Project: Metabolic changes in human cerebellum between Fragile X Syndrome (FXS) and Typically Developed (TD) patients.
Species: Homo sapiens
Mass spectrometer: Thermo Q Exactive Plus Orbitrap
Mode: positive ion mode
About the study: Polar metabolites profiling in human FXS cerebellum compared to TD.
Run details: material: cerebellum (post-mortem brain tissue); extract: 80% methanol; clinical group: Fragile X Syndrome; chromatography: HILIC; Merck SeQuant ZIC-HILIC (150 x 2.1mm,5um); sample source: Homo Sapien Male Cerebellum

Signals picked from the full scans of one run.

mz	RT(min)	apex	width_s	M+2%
122.097	5.71	2.4e4	25	-
171.076	5.71	2.4e4	13	-
180.159	5.71	2.4e4	31	-
199.176	5.71	2.4e4	15	-
174.014	5.71	2.3e4	9	-
118.082	5.73	2.3e5	12	-
118.082	5.73	2.1e5	10	-
502.157	5.73	9.0e4	17	-
708.484	5.73	8.2e4	305	-
275.123	5.73	8.0e4	15	-
118.079	5.73	7.2e4	13	-
118.073	5.73	7.0e4	7	-
118.128	5.73	4.9e4	12	-
95.086	5.73	3.9e4	129	-
128.071	5.73	3.4e4	161	-
126.091	5.73	2.7e4	26	-
141.066	5.76	4.3e4	17	-
380.337	5.76	2.8e4	28	-
122.086	5.76	2.5e4	23	-
194.022	5.78	6.9e4	12	-
285.200	5.78	3.8e4	39	-
156.102	5.78	3.4e4	95	-
142.142	5.78	3.0e4	15	-
150.113	5.78	2.6e4	48	-
278.248	5.78	2.3e4	31	-
211.108	5.78	1.9e4	16	-
386.159	5.81	5.0e4	15	-
156.042	5.81	4.9e4	38	-
124.087	5.81	4.7e4	16	-
142.098	5.81	4.0e4	82	-
193.095	5.81	3.6e4	25	-
200.128	5.81	3.3e4	19	-
245.970	5.81	3.2e4	7	-
199.011	5.81	3.1e4	121	-
300.195	5.81	3.0e4	32	-
198.124	5.81	2.1e4	12	-
102.055	5.83	1.2e5	13	-
247.004	5.83	9.1e4	12	-
126.066	5.83	7.1e4	15	-
151.058	5.83	6.7e4	9	-
203.015	5.83	5.5e4	10	-
249.000	5.83	5.1e4	9	-
87.027	5.83	4.7e4	10	-
302.043	5.83	3.7e4	9	-
212.081	5.83	3.5e4	15	-
155.054	5.83	3.5e4	9	-
334.172	5.83	2.5e4	20	-
126.103	5.83	2.3e4	55	-
193.122	5.83	2.2e4	26	-
264.085	5.83	2.0e4	19	-
328.160	5.85	1.5e5	17	-
146.060	5.85	9.7e4	12	-
212.084	5.85	9.2e4	39	-
159.092	5.85	7.5e4	9	-
144.081	5.85	5.0e4	13	-
231.111	5.85	4.3e4	146	-
193.968	5.85	4.2e4	10	-
248.124	5.85	4.0e4	12	-
209.069	5.85	4.0e4	25	-
249.061	5.85	4.0e4	12	-
98.985	5.85	3.3e4	50	-
122.077	5.85	3.0e4	13	-
195.088	5.85	2.3e4	9	-
89.073	5.85	2.2e4	10	-
148.043	5.88	1.3e5	16	-
258.108	5.88	8.0e4	15	-
252.048	5.88	6.5e4	22	-
118.065	5.88	6.3e4	19	-
131.997	5.88	3.2e4	99	-
143.082	5.88	2.9e4	74	-
138.091	5.88	2.5e4	16	-
162.983	5.88	2.4e4	23	-
97.040	5.88	2.3e4	9	-
123.079	5.88	2.3e4	44	-
251.070	5.90	3.5e4	20	-
276.121	5.90	2.7e4	10	-
231.063	5.93	1.5e5	15	-
214.099	5.93	1.1e5	150	-
234.145	5.93	7.0e4	12	-
272.126	5.93	5.9e4	13	-
129.066	5.93	4.6e4	29	-
307.997	5.93	4.2e4	60	-
132.081	5.93	3.7e4	13	-
194.102	5.93	3.4e4	37	-
272.258	5.93	2.6e4	18	-
183.186	5.93	2.0e4	13	-
159.157	5.93	1.8e4	10	-
273.090	5.95	5.2e4	13	-
172.146	5.95	3.8e4	159	-
156.007	5.95	2.1e4	16	-
373.994	5.95	1.6e4	10	-
194.048	5.98	1.5e5	12	-
172.060	5.98	7.2e4	15	-
202.107	5.98	4.0e4	133	-
150.027	5.98	3.3e4	61	-
150.007	5.98	3.3e4	79	-
176.038	6.00	8.0e4	10	-
287.081	6.00	3.1e4	22	-
229.155	6.00	2.9e4	44	-
270.074	6.00	2.5e4	13	-
577.413	6.00	2.2e4	35	-
166.975	6.00	1.9e4	12	-
154.098	6.00	1.9e4	16	-
161.092	6.02	1.3e5	18	-
100.051	6.02	3.9e4	25	-
140.107	6.02	2.3e4	45	-
113.112	6.07	3.4e4	16	-
139.050	6.10	2.1e5	15	-
138.055	6.10	1.5e5	16	-
186.076	6.10	1.2e5	16	-
246.108	6.10	6.7e4	12	-
119.016	6.10	4.9e4	10	-
208.133	6.10	3.1e4	44	-
126.055	6.10	2.8e4	38	-
164.092	6.10	2.8e4	22	-
178.086	6.10	2.5e4	13	-
344.228	6.10	1.9e4	23	-
244.093	6.12	2.1e5	13	-
222.097	6.12	1.8e5	16	-
267.155	6.12	1.4e5	13	-
114.055	6.12	2.3e4	41	-
137.107	6.12	2.3e4	12	-
119.086	6.15	1.3e5	47	-
307.165	6.15	5.5e4	15	-
257.113	6.15	4.9e4	13	-
266.075	6.15	4.2e4	12	-
144.066	6.15	4.2e4	18	-
171.100	6.15	3.1e4	41	-
533.442	6.15	2.9e4	35	-
114.970	6.15	1.9e4	6	-
275.124	6.17	1.0e5	15	-
111.044	6.17	3.3e4	159	-
107.967	6.17	2.7e4	20	-
174.149	6.17	2.1e4	10	-
334.002	6.17	2.0e4	20	-
140.996	6.17	2.0e4	10	-
124.087	6.20	4.3e4	26	-
205.118	6.20	4.2e4	13	-
154.913	6.20	3.1e4	41	-
184.889	6.20	2.5e4	44	-
150.078	6.20	2.3e4	15	-
230.911	6.20	2.0e4	18	-
230.175	6.20	2.0e4	23	-
192.138	6.20	1.8e4	15	-
160.060	6.22	5.2e4	10	-
278.898	6.22	2.8e4	25	-
126.991	6.22	2.8e4	32	-
113.111	6.22	2.6e4	19	-
232.906	6.22	2.3e4	12	-
198.124	6.22	2.3e4	9	-
89.079	6.24	2.3e5	9	-
157.061	6.24	1.0e5	13	-
191.103	6.24	8.7e4	22	-
284.134	6.24	5.2e4	16	-
307.948	6.24	4.3e4	82	-
156.042	6.24	2.0e4	10	-
204.134	6.27	5.7e4	12	-
294.181	6.27	2.5e4	13	-
255.195	6.27	2.1e4	16	-
160.116	6.27	2.1e4	16	-
153.091	6.27	1.9e4	10	-
536.165	6.27	1.9e4	10	-
143.002	6.27	1.9e4	12	-
119.126	6.27	1.8e4	25	-
164.136	6.27	1.8e4	13	-
199.185	6.27	1.7e4	16	-
87.092	6.29	2.2e5	101	-
197.114	6.29	1.7e5	12	-
273.130	6.29	4.9e4	12	-
222.962	6.29	3.9e4	28	-
212.165	6.29	3.1e4	28	-
98.072	6.29	2.8e4	44	-
167.107	6.29	2.8e4	26	-
188.092	6.29	2.4e4	25	-
121.040	6.29	2.2e4	16	-
308.007	6.29	2.2e4	18	-
153.054	6.32	1.3e5	10	-
194.048	6.32	1.2e5	22	-
135.030	6.32	3.9e4	9	-
240.157	6.32	3.1e4	12	-
117.066	6.32	2.6e4	32	-
147.065	6.32	2.4e4	25	-
107.049	6.32	2.0e4	25	-
183.102	6.32	1.9e4	15	-
166.975	6.32	1.7e4	13	-
247.092	6.34	3.7e4	10	-
212.033	6.34	3.0e4	48	-
261.144	6.34	2.9e4	13	-
143.118	6.34	2.6e4	35	-
114.980	6.34	2.6e4	32	-
132.089	6.34	2.3e4	29	-
272.258	6.34	2.1e4	12	-
219.027	6.34	2.1e4	16	-
134.081	6.37	3.3e4	28	-
78.956	6.37	2.5e4	42	-
240.142	6.37	2.1e4	19	-
87.045	6.37	2.0e4	23	-
286.212	6.37	1.7e4	16	-
184.170	6.37	1.7e4	6	-
197.005	6.39	3.7e4	9	-
189.074	6.39	2.8e4	15	-
174.087	6.39	2.6e4	9	-
89.060	6.39	2.5e4	50	-
136.112	6.39	2.3e4	47	-
264.085	6.39	2.0e4	25	-
245.150	6.39	1.6e4	13	-
198.099	6.41	3.7e4	9	-
216.123	6.41	3.1e4	56	-
278.211	6.41	1.6e4	13	-
244.079	6.44	9.2e4	16	-
153.041	6.44	5.3e4	12	-
257.074	6.44	4.8e4	9	-
273.048	6.44	3.7e4	7	-
280.150	6.44	3.6e4	12	-
150.113	6.44	2.8e4	26	-
193.095	6.44	2.8e4	13	-
122.086	6.44	2.6e4	19	-
156.077	6.44	2.2e4	13	-
373.995	6.44	2.0e4	12	-
138.091	6.44	1.6e4	7	-
160.108	6.46	1.3e5	162	-
160.097	6.46	8.7e4	15	-
175.023	6.46	5.9e4	10	-
288.203	6.46	5.2e4	16	-
166.072	6.46	4.4e4	10	-
260.053	6.46	4.0e4	15	-
190.997	6.46	3.7e4	6	-
182.009	6.46	2.7e4	107	-
134.081	6.46	2.7e4	12	-
186.160	6.46	2.3e4	44	-
160.181	6.46	2.2e4	15	-
170.092	6.49	1.8e5	34	-
291.085	6.49	6.2e4	7	-
313.067	6.49	4.3e4	7	-
257.057	6.49	3.7e4	13	-
155.011	6.49	3.4e4	10	-
213.998	6.49	2.7e4	9	-
796.540	6.49	2.7e4	15	-
75.056	6.49	2.4e4	9	-
256.263	6.49	2.1e4	16	-
84.064	6.49	1.9e4	10	-
536.165	6.49	1.8e4	15	-
256.059	6.51	1.7e5	15	-
212.085	6.51	1.1e5	88	-
162.050	6.51	5.5e4	7	-
255.025	6.51	4.9e4	15	-
171.033	6.51	4.8e4	9	-
478.196	6.51	4.2e4	18	-
113.104	6.51	3.9e4	93	-
287.081	6.51	3.0e4	31	-
251.070	6.51	3.0e4	12	-
334.172	6.51	2.7e4	29	-
97.040	6.51	2.5e4	29	-
87.056	6.51	2.4e4	26	-
173.165	6.51	2.4e4	31	-
217.154	6.51	2.3e4	9	-
166.032	6.51	2.1e4	12	-
158.045	6.51	2.1e4	10	-
258.206	6.51	1.9e4	10	-
211.169	6.51	1.8e4	10	-
139.075	6.51	1.7e4	9	-
175.071	6.54	5.3e4	12	-
258.054	6.54	5.1e4	13	-
164.074	6.54	2.6e4	9	-
89.073	6.54	2.5e4	35	-
73.077	6.54	2.0e4	25	-
194.129	6.54	1.8e4	7	-
270.144	6.56	7.8e4	23	-
260.197	6.56	5.3e4	23	-
134.081	6.56	3.7e4	13	-
244.094	6.56	3.3e4	10	-
206.083	6.56	2.9e4	35	-
300.195	6.56	2.7e4	25	-
198.974	6.56	2.4e4	7	-
132.150	6.56	2.3e4	51	-
314.171	6.56	1.6e4	10	-
119.086	6.59	1.2e5	18	-
246.108	6.59	5.4e4	10	-
124.087	6.59	4.5e4	6	-
221.113	6.59	3.8e4	22	-
370.233	6.59	2.8e4	19	-
89.080	6.61	2.4e5	38	-
217.118	6.61	2.2e5	20	-
306.081	6.61	1.3e5	13	-
158.992	6.61	3.5e4	120	-
107.967	6.61	2.9e4	18	-
200.165	6.61	2.5e4	73	-
142.142	6.61	1.9e4	13	-
224.128	6.63	1.1e5	133	-
148.097	6.63	1.1e5	88	-
227.114	6.63	4.9e4	31	-
159.989	6.63	3.2e4	54	-
576.465	6.63	3.1e4	31	-
143.082	6.63	2.2e4	10	-
322.055	6.66	1.0e5	15	-
186.197	6.66	4.7e4	80	-
380.337	6.66	2.9e4	18	-
145.170	6.66	2.6e4	54	-
167.107	6.66	2.2e4	9	-
194.103	6.66	2.1e4	7	-
369.428	6.66	2.1e4	7	-
116.057	6.68	8.9e4	6	-
157.984	6.68	4.3e4	145	-
316.212	6.68	4.0e4	99	-
786.162	6.68	3.2e4	7	-
140.082	6.68	3.1e4	113	-
610.183	6.68	3.0e4	53	-
155.107	6.68	2.4e4	13	-
116.064	6.71	1.0e5	7	-
161.096	6.71	4.5e4	159	-
215.139	6.71	3.6e4	10	-
199.176	6.71	2.8e4	17	-
153.091	6.71	2.2e4	22	-
159.157	6.71	2.1e4	9	-
248.932	6.71	2.1e4	10	-
242.115	6.73	2.0e5	13	-
157.097	6.73	1.8e5	13	-
169.017	6.73	1.2e5	12	-
254.043	6.73	1.1e5	13	-
212.087	6.73	1.0e5	77	-
160.034	6.73	9.8e4	9	-
176.128	6.73	9.8e4	10	-
445.165	6.73	8.4e4	15	-
231.134	6.73	5.9e4	12	-
124.087	6.73	4.6e4	9	-
256.039	6.73	4.1e4	12	-
255.041	6.73	4.0e4	12	-
133.101	6.73	3.9e4	20	-
281.113	6.73	3.8e4	10	-
214.180	6.73	3.5e4	53	-
128.144	6.73	3.0e4	35	-
124.059	6.73	2.4e4	19	-
222.149	6.73	2.4e4	23	-
132.089	6.73	2.2e4	12	-
203.139	6.76	2.1e5	12	-
146.092	6.76	7.3e4	12	-
107.071	6.76	4.6e4	159	-
253.009	6.76	3.3e4	10	-
190.050	6.76	3.0e4	107	-
257.124	6.76	2.8e4	22	-
265.104	6.76	2.3e4	16	-
251.201	6.76	2.2e4	9	-
309.035	6.76	2.0e4	6	-
163.075	6.78	4.2e4	48	-
103.087	6.78	4.0e4	77	-
236.073	6.78	3.9e4	45	-
461.138	6.78	3.6e4	10	-
680.479	6.78	3.6e4	26	-
278.248	6.78	3.5e4	20	-
100.040	6.78	3.5e4	23	-
154.134	6.78	3.4e4	72	-
209.069	6.78	2.9e4	13	-
193.095	6.78	2.7e4	22	-
156.158	6.78	2.7e4	38	-
152.107	6.78	2.4e4	13	-
168.102	6.78	2.3e4	19	-
163.054	6.80	1.5e5	51	-
116.084	6.80	1.2e5	6	-
116.058	6.80	1.1e5	10	-
116.079	6.80	9.4e4	13	-
235.080	6.80	9.2e4	19	-
116.053	6.80	8.7e4	70	-
247.129	6.80	7.2e4	17	-
266.013	6.80	5.3e4	53	-
121.065	6.80	3.4e4	19	-
212.165	6.80	3.2e4	79	-
107.967	6.80	3.0e4	38	-
171.100	6.80	2.5e4	20	-
234.083	6.80	2.5e4	17	-
242.158	6.80	2.4e4	7	-
117.068	6.83	2.4e5	7	-
189.123	6.83	2.3e5	12	-
119.049	6.83	2.0e5	10	-
206.102	6.83	1.4e5	12	-
116.085	6.83	6.3e4	10	-
133.097	6.83	5.3e4	45	-
212.109	6.83	3.8e4	79	-
375.046	6.83	3.2e4	7	-
120.102	6.83	3.1e4	66	-
259.037	6.83	2.8e4	7	-
684.202	6.83	2.5e4	20	-
149.096	6.83	2.3e4	12	-
267.155	6.83	2.0e4	15	-
147.044	6.85	2.2e5	10	-
91.055	6.85	1.6e5	13	-
226.045	6.85	1.3e5	10	-
172.133	6.85	9.7e4	20	-
212.104	6.85	8.1e4	137	-
124.087	6.85	6.9e4	13	-
95.050	6.85	5.4e4	13	-
279.027	6.85	5.1e4	12	-
241.180	6.85	4.6e4	151	-
261.144	6.85	4.4e4	20	-
233.149	6.85	4.3e4	12	-
242.019	6.85	3.7e4	7	-
322.049	6.85	3.2e4	9	-
250.022	6.85	3.1e4	16	-
147.076	6.85	3.1e4	17	-
166.086	6.85	3.1e4	61	-
149.060	6.85	2.9e4	16	-
